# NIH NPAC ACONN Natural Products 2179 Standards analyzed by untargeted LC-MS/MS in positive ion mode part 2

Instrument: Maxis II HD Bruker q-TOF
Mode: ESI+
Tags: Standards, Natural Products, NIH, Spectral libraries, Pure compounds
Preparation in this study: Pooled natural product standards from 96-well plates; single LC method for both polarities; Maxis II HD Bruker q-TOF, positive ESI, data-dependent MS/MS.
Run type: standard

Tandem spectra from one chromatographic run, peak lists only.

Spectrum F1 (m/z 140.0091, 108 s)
strong (>30%): 97.0075 124.9627 78.9979 99.0029 125.9701
medium (5-30%): 119.0141 95.9964 116.9619 96.9900 110.0106 80.9936 106.9511 78.0120 118.9937

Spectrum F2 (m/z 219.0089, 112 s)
strong (>30%): 159.0069 143.9803
medium (5-30%): 140.9944 158.9520 219.0089 161.9935 125.9695 145.9716
weak (<5%): 99.0044 92.9784 134.9526 79.0213

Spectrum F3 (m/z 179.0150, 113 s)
strong (>30%): 159.0074 142.9748 140.0104 101.0041
medium (5-30%): 97.0058 140.9937 118.0010 160.9851 158.0262 134.9542 92.0586 143.9857 99.0031 78.9928

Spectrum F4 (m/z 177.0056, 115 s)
strong (>30%): 95.0085 104.0140 116.0047
medium (5-30%): 96.0062 86.0022 86.9968 125.0100 97.0037 117.0040 147.0067 76.9963 117.9982 126.0089 105.0112

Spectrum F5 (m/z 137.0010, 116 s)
strong (>30%): 95.0087 86.9914 95.9975 104.0142
medium (5-30%): 77.9888 86.0008 116.0037 102.9511 125.0097 87.9280 96.9910
weak (<5%): 77.9598 99.0055

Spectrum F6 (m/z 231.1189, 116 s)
strong (>30%): 231.1192
medium (5-30%): 170.9576 74.9308 188.9627 123.9926 152.9486 174.0985 197.9117 128.0300 171.0924 208.0137 170.9137 187.1123 116.0468

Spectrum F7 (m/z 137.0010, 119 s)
strong (>30%): 95.0090 86.9917 95.9966
medium (5-30%): 104.0149 77.9870 116.0057 86.0017 97.0060 125.0127 87.9272 102.9518 78.9976 107.9889 82.9238

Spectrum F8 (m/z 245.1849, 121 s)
strong (>30%): 86.0957 157.0105 185.0075 166.9965 123.0052 141.0168 97.0073
medium (5-30%): 138.9991 159.0066 125.0002 140.9956 141.9864 153.8990 130.0655

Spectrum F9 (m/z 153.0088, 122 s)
strong (>30%): 97.0070 110.0197
medium (5-30%): 141.0168 140.9793 78.9961 118.0154 138.9981 90.9810 123.0078 141.8579 106.9747 109.0143 109.0008 74.9831

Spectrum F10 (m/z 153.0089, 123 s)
strong (>30%): 97.0068
medium (5-30%): 78.9966 123.0078 141.0155 140.9808 110.0187 132.0146 109.0108 101.0113 120.9886 138.9960 90.9795 79.0214 141.9828

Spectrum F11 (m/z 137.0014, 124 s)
strong (>30%): 86.9930 95.9982 95.0096 104.0135 86.0025
medium (5-30%): 116.0069 97.0075 77.9877 97.9997 101.9975 129.0016 100.9832 87.9972 105.0431

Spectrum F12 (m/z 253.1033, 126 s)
strong (>30%): 253.1037
medium (5-30%): 134.0131 134.9781 208.1109 79.0198 193.0870 152.9877 158.9520 173.0163 119.0488 211.0640 238.0651 133.0285 187.0120

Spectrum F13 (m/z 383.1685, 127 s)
strong (>30%): 145.0643 261.1114
medium (5-30%): 215.1072 172.0871 146.0676 115.0525 173.0964
weak (<5%): 262.1192

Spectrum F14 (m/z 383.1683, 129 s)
strong (>30%): 145.0634 261.1137
medium (5-30%): 197.0958 215.1067 105.0689 173.0913 129.0642 150.9527 164.9981 115.0536 145.1021 146.0647 79.0147 206.1055

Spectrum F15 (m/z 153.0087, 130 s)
strong (>30%): 97.0081 78.9960 140.9784
medium (5-30%): 110.0182 104.9941 123.0086 90.9772 109.0078 118.0120 141.9862 141.0149 101.0126 79.0193 142.9965

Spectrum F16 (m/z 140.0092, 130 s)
strong (>30%): 99.0021 97.0062
medium (5-30%): 105.0116 78.9930 107.9660 101.9958 108.9857 137.9483 124.9587 125.0025 88.9876 106.9980 122.9811 106.9518

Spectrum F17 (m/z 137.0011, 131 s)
strong (>30%): 95.0080 86.9920 95.9973 77.9876 104.0148
medium (5-30%): 116.0054 86.0038 76.9996 125.0104 97.0017 80.0154 78.9966 87.9946 80.9960

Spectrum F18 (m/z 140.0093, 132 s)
strong (>30%): 97.0064
medium (5-30%): 99.0024 124.9971 78.9943 101.9942 71.9847 124.9647 98.9434 88.9876 122.0218 115.0167 78.9604 117.0142
weak (<5%): 125.9699

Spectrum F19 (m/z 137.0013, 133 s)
strong (>30%): 86.9902 95.0087 95.9977 104.0150 86.0025 116.0055
medium (5-30%): 77.9850 97.0011 87.9988 100.0016 105.0039 114.1246 99.0040 87.9270

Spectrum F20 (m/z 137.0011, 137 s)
strong (>30%): 95.0085 86.9925 95.9984 104.0137 86.0031
medium (5-30%): 116.0043 77.9872 76.9978 125.0109 85.9852 87.9975 89.9927
weak (<5%): 90.9486 99.0096

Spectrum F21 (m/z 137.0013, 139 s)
strong (>30%): 95.9972 95.0085 86.9924 104.0135 116.0039
medium (5-30%): 86.0022 77.9883 97.0054 87.9965 125.0112 87.9270 76.9973 102.9538 85.9851

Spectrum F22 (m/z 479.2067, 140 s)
strong (>30%): 479.2108
medium (5-30%): 421.2030 181.0847
weak (<5%): 197.0443 301.1020 125.0578 433.1702 340.2269 282.0772 249.1264 371.1729 206.0527 461.2038 135.0546

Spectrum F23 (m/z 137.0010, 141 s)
strong (>30%): 95.0083 104.0137 95.9984 86.9916
medium (5-30%): 116.0071 86.0049 77.0020 87.9950 77.9857 80.0107 125.0146 96.9866 95.9733
weak (<5%): 106.9988

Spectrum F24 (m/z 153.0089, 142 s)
strong (>30%): 97.0069 141.0164 140.9796 123.0079 104.9938
medium (5-30%): 78.9948 108.9877 79.0197 101.0136 141.9862 90.9485 118.0192 106.9873 110.0139

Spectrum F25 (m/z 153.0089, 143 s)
strong (>30%): 97.0071
medium (5-30%): 78.9946 141.0165 140.9793 110.0201 79.0210 126.9999 108.9977 123.0068 104.9924 88.9882 101.0139 114.0023
weak (<5%): 74.9316

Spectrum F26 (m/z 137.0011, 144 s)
strong (>30%): 86.9928 95.0084 95.9985 104.0134
medium (5-30%): 116.0043 107.0490 105.0443 86.0018 77.9858 121.0641 99.0060 102.9530 125.0092 87.9956

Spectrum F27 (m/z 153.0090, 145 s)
strong (>30%): 97.0070 141.0170 109.0118 78.9949 110.0185 140.9769
medium (5-30%): 122.9675 108.9895 141.9915 101.0128 104.9922 90.9490 115.0162 123.0089

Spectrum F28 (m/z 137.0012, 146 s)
strong (>30%): 95.0088 86.9930 95.9984 104.0135
medium (5-30%): 116.0056 86.0021 97.0026 77.9851 125.0111 87.9276 87.9933 76.9975 116.9931

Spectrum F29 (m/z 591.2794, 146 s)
strong (>30%): 79.0199 297.1856 257.1533 285.1848
medium (5-30%): 315.1947 133.1008 147.1176 145.0998 333.2049 119.0836 95.0837 121.1018 187.1494 271.1711

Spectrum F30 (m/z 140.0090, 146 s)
strong (>30%): 99.0028 97.0076 78.9973 117.0096 124.9639 80.9936
medium (5-30%): 102.9896 115.0576 79.0176 101.9935 96.9566 100.9987 106.9892 119.0155

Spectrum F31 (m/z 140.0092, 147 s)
strong (>30%): 78.9955 99.0036 97.0064 124.9664 131.9991 117.0116 90.9768
medium (5-30%): 125.9641 140.0100 108.9658 109.9778 118.0139 106.0121 126.9816

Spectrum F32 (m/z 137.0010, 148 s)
strong (>30%): 95.0078 86.9918 95.9984 104.0138 77.9887 116.0047
medium (5-30%): 86.0028 125.0079 71.0091 86.0552 100.0021
weak (<5%): 108.9961 102.9478 97.0000

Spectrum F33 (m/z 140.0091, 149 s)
strong (>30%): 99.0023 97.0059 78.9936 88.9894 110.0149 95.9994
medium (5-30%): 125.9568 131.9906 89.9941 127.9782 107.0040 108.9870 104.9588 74.9763

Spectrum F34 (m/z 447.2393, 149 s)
strong (>30%): 79.0197 271.0602
medium (5-30%): 119.0877 81.0692 287.1594 303.1938 401.2037 173.1344 181.0475 293.1790 278.1041 148.0779 207.1084 133.0956

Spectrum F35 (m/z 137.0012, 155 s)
strong (>30%): 86.9917 95.9984 95.0088 104.0134
medium (5-30%): 86.0028 77.9863 76.9974 116.0037 96.9970 87.9963 99.0044 118.9478 117.0087 102.9512

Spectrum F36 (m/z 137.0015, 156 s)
strong (>30%): 95.0083 86.9917 95.9978 104.0135
medium (5-30%): 86.0024 116.0087 77.9887 108.0101
weak (<5%): 126.0073 106.9980 100.9424 87.9307 89.0167 87.9993

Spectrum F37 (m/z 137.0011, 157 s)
strong (>30%): 95.9980 95.0090 86.9921 104.0123
medium (5-30%): 86.0033 97.0030 116.0049 77.9866 103.9920 105.0083 102.9522 107.9892 89.9826 88.0028

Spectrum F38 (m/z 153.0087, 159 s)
strong (>30%): 97.0072 140.9797
medium (5-30%): 101.0148 123.0098 141.0140 108.9900 78.9967 92.9405 110.0181 79.0192 122.9701 104.9950 104.9579
weak (<5%): 137.9268

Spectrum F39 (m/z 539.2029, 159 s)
strong (>30%): 539.2079
medium (5-30%): 193.0863 436.1790 100.0216 184.0764 253.1060
weak (<5%): 165.0914 418.1699 203.0507 437.1894 128.0541 209.0740 85.0656 196.0961

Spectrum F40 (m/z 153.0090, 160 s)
strong (>30%): 97.0071 78.9960
medium (5-30%): 79.0199 110.0171 140.9781 118.0157 123.0068 138.9976 104.9939 108.9894 109.0072 141.0190 142.9932 122.9692

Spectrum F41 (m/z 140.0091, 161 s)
strong (>30%): 97.0077 99.0019 124.9615
medium (5-30%): 122.9849 101.9929 80.9937 78.9951 85.0130 115.0176 125.9748 125.0036 106.9545 118.0163 88.9889

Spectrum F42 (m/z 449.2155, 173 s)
strong (>30%): 317.1381 345.1351
medium (5-30%): 403.2117 257.1190 215.1067 271.0962 318.1447 431.2041 202.0986 186.0681 187.0784 145.0643 285.1147 346.1393

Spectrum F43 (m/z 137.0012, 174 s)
strong (>30%): 95.0083 104.0141 95.9983 86.9915 86.0035
medium (5-30%): 77.9854 87.9963 116.0053 86.9758 86.0705 99.0036 87.9290 87.1098 95.0642

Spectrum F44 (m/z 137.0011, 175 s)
strong (>30%): 95.0095 95.9987 86.9923 86.0027 104.0137
medium (5-30%): 77.9882 116.0042 78.9874 87.9302 94.9882
weak (<5%): 102.9531

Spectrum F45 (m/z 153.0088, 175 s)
strong (>30%): 97.0070
medium (5-30%): 101.0136 110.0195 123.0104 74.9342 141.0153 140.9790 104.9945 109.0180 139.0003 78.9958 90.9804 108.9867 107.9831

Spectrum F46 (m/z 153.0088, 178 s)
strong (>30%): 97.0082 141.0146 101.0135
medium (5-30%): 140.9765 79.0180 123.0090 88.9902 104.9942 141.9867 78.9958 110.0180 106.9794 90.9799 127.0089

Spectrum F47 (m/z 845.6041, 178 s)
strong (>30%): 536.4173 537.4229 374.3635 356.3537 338.3422
medium (5-30%): 357.3557 375.3655 339.3433 538.4226 320.3309 85.0262

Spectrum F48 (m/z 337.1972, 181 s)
strong (>30%): 337.1996
medium (5-30%): 277.1778 101.9481
weak (<5%): 137.9697 209.0580 199.9681 79.0161 197.9745 266.0419 198.9042 175.0721 107.0834 181.0388 314.0475

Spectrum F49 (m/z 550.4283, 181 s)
strong (>30%): 550.4319 388.3793 370.3673
medium (5-30%): 352.3565 353.3595 532.4182 389.3844 95.0843 127.0383 370.3319 375.3759 334.3383 374.3703 273.0376

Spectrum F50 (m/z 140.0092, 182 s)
strong (>30%): 97.0057 124.9641 99.0037 88.9926 80.9933 119.0167
medium (5-30%): 92.9955 125.9719 78.9967 96.9897 110.0598 90.9824 122.0167 127.9486

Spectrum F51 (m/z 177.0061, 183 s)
strong (>30%): 95.0086 104.0133 116.0048
medium (5-30%): 96.0065 86.9963 86.0031 117.0031 147.0067 117.9996 146.0065 126.0082 97.0034 105.0113 125.0104

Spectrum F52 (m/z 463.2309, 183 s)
strong (>30%): 417.2278 445.2233 329.1403
medium (5-30%): 255.1054 418.2276 269.1137 371.1887 445.1810 173.0958 315.1271 427.2093 372.1917 231.0671 283.1015

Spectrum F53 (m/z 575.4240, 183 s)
strong (>30%): 386.3640
medium (5-30%): 368.3529 387.3665 350.3414 98.0957 413.3753 548.4175 85.0279
weak (<5%): 338.3407

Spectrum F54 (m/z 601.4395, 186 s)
strong (>30%): 601.4442 439.3921
medium (5-30%): 83.0596 440.3918 421.3827
weak (<5%): 441.3941 481.3977 291.0325

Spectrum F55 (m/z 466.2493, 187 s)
strong (>30%): 334.1739 362.1684
medium (5-30%): 288.1310 335.1751 380.1797 274.1527 232.1411 88.0817 299.1285 219.1335 363.1716 466.2536 302.1483 239.1079

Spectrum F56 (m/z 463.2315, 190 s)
strong (>30%): 331.1536 359.1483
medium (5-30%): 377.1595 285.1123 299.1264 271.1345 317.1389 216.1145 332.1587 197.0950 85.0649 345.1350 463.2377 327.1260

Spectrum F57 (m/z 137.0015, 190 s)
strong (>30%): 95.0082 86.9926 104.0139 95.9982
medium (5-30%): 116.0050 77.9870 86.0003 76.9963 125.0064 87.1238 105.0190
weak (<5%): 87.9992 87.0422

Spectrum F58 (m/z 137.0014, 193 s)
strong (>30%): 95.0085 95.9975 86.9912 104.0128 116.0061
medium (5-30%): 86.0032 77.9868 87.9992 116.9924 118.9486
weak (<5%): 107.9887 74.0089

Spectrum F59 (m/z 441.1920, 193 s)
strong (>30%): 363.1808
medium (5-30%): 79.0204 281.1561 397.1654 301.1810 249.1288 364.1873 245.1516 299.1622 209.1191 269.1549 282.1247 267.1424 239.1404

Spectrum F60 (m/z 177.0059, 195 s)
strong (>30%): 95.0092 104.0135
medium (5-30%): 86.0025 116.0063 96.0060 117.0034 86.9968 118.0010 147.0047 105.0122 76.9984 125.0115 87.9967 126.0098

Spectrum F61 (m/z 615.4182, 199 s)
strong (>30%): 453.3703 97.0394 435.3573 454.3732
medium (5-30%): 417.3452 436.3648 615.4252 98.0392

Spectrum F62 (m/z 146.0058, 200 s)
strong (>30%): 95.0088 95.9979 86.0033 90.9460 108.9514 134.9221 87.9054 136.9135 122.9437 72.9351 77.9860
medium (5-30%): 106.9752 118.9049 85.9604

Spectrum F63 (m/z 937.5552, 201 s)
strong (>30%): 775.5139 937.5623 147.0800 776.5157 245.1173
medium (5-30%): 119.0847 757.4995 139.0502 173.0972 777.5198 758.5044 99.0438 419.1846 199.1131

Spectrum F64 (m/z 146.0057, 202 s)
strong (>30%): 95.0083 86.0039 104.0123
medium (5-30%): 77.9889 95.9972 71.9279 90.9478 95.9773 134.9195 133.8974 116.9740 125.0117 96.0113 72.9371

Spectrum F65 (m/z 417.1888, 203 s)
strong (>30%): 385.1653 371.1844
medium (5-30%): 175.0729 312.1707 339.1522 179.0713 399.1758 311.1666 170.1094 161.0594 325.1277 386.1720 213.0943 187.1454

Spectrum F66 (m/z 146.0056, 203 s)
strong (>30%): 86.0059 95.0076 116.9095 72.9903 86.9932 90.9538
medium (5-30%): 95.9954 102.9460 115.9829 88.9665 135.9214 109.9553 104.0196 125.0077

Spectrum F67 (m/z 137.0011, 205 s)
strong (>30%): 86.9918 95.0095 77.9878 104.0135 95.9967
medium (5-30%): 94.9924 86.0032 80.8740 103.9724 96.0166 111.0251 125.0084 102.9496 108.0077

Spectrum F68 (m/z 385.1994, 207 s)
strong (>30%): 167.0686 191.0701 143.0848 93.0698
medium (5-30%): 152.0469 121.0645 147.0795 153.0534 173.0605 105.0691 139.0748 229.1234 145.0642 185.1330

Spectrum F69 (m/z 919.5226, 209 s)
strong (>30%): 240.0866 222.0759
medium (5-30%): 460.2715 241.0900 461.2743
weak (<5%): 223.0781 179.0320

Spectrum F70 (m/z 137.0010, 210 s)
strong (>30%): 86.9913 95.0090 95.9979 104.0141 86.0025
medium (5-30%): 77.9861 78.9926 116.0045 78.9815 105.0030
weak (<5%): 102.9467

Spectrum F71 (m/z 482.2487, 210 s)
strong (>30%): 262.0673 482.2540 261.0617
medium (5-30%): 79.0203 176.1184 243.0491 263.0747 384.1590 243.1783
weak (<5%): 330.1209 108.0538

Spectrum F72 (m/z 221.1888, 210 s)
strong (>30%): 161.0013 135.1171 145.9788 81.0679 107.0860 105.0688 93.0694 91.0547
medium (5-30%): 105.0455 147.1145 90.0464 163.9916 127.9672 205.9844

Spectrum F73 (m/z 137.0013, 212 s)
strong (>30%): 95.0097 95.9982 86.9926 104.0140
medium (5-30%): 116.0067 77.9870 86.0019 97.0011 105.0027 125.0080 105.0150

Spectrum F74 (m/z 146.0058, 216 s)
strong (>30%): 104.0130 90.9483 95.0074 86.9931 95.9972 116.0065 134.9221 123.9924 120.9628 117.9093 94.9706
medium (5-30%): 70.9789 125.9630 105.0158

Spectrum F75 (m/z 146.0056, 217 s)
strong (>30%): 104.0147 95.9975 95.0083 86.9936 117.9751 90.9464 72.9362
medium (5-30%): 78.0312 134.9177 116.0049 91.9489 87.9977 136.9229 108.9580

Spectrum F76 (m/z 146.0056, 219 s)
strong (>30%): 95.0065 76.9978 96.0000 90.9481 97.9931
medium (5-30%): 134.9194 86.9905 98.9621 136.9197 125.0092 88.9702 104.0141 79.0189 116.0051

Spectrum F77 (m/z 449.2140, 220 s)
strong (>30%): 385.1651
medium (5-30%): 417.1892 386.1704 357.1700 311.1633 313.1810 269.1526 339.1577 418.1910 271.1713
weak (<5%): 341.1748 367.1595 358.1741

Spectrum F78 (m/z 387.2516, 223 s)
strong (>30%): 167.0704
medium (5-30%): 152.0466 170.9552 191.0689 168.0715 153.0522 152.9459 173.0582 190.0595 109.1013 257.1157 217.0853 248.9684 271.1311

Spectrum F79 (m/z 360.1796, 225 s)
strong (>30%): 360.1831
medium (5-30%): 328.1545 272.1273 316.1147 202.0506 216.0656 143.0705 109.1010 144.0817 212.0700 246.1141 172.0706 272.0817 81.0674

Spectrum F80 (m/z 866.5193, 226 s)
strong (>30%): 704.4750 119.0857 147.0813 437.1920 453.1829 686.4683 245.1157 451.1662 650.4523
medium (5-30%): 668.4585 580.3963 452.1814 454.1690 438.2010

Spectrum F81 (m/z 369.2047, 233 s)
strong (>30%): 369.2068
medium (5-30%): 309.1878 210.1022 207.1163 267.1746 225.1267 182.1105 158.0717 254.1682 223.1140
weak (<5%): 265.1238 155.0885 197.1327 169.1027

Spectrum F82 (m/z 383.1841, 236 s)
strong (>30%): 383.1865
medium (5-30%): 311.1985 267.1410 339.1187 210.1032 209.0992 239.1403 105.0706 157.1012 223.1164 312.2031 146.0742 290.1337 225.1641

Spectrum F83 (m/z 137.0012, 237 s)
strong (>30%): 86.9936 95.9965 95.0097 104.0129
medium (5-30%): 77.9862 116.0029 125.0095 78.9808 86.0019 87.9974 80.0058 99.0056 108.9268 126.0014

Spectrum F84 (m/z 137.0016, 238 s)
strong (>30%): 95.0090 86.9919 95.9979 86.0032
medium (5-30%): 104.0139 108.0058 77.9851 116.0073 97.0052 77.0115 76.9989 105.0143
weak (<5%): 88.9965

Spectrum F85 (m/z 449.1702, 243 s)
strong (>30%): 403.1680
medium (5-30%): 404.1719 259.0888 431.1631 288.1270 449.1756 405.1651 343.1458 371.1439 357.1260 432.1649
weak (<5%): 325.1807 193.0406 241.0740

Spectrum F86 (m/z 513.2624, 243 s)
strong (>30%): 337.2737 98.9846 263.2353 155.0110 79.0198
medium (5-30%): 338.2772 173.0195 245.2249 264.2397 109.0999 123.1163 417.2442 81.0671 93.0715

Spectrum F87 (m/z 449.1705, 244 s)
strong (>30%): 403.1688
medium (5-30%): 404.1750 259.0884 343.1427 288.1279 431.1598 405.1614 357.1199 195.1171 231.0558 261.0753
weak (<5%): 371.1392 241.0805 209.0947

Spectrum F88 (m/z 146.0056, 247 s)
strong (>30%): 95.0069 95.9978 86.9913
medium (5-30%): 87.9958 71.0034 90.9392 104.0156 86.0117 108.9592 78.0042 140.9533 106.9792 72.9384 71.9272

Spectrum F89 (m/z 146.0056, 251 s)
strong (>30%): 136.9171 70.9139 116.0068 95.0099 95.9983 71.9250 133.9580 134.9129 87.9053 116.9074 100.9428 123.9437

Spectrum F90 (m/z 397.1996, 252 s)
strong (>30%): 369.2066 397.2012
medium (5-30%): 323.1632 309.1841 370.2103 225.1256 267.1738 159.0782 155.0843 210.1053 207.1164 211.1079 197.1305 186.0670

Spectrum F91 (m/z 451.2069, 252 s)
strong (>30%): 451.2088
medium (5-30%): 419.1810 420.1836
weak (<5%): 421.2001 387.1451 375.1208 407.1413 337.2700 205.0503
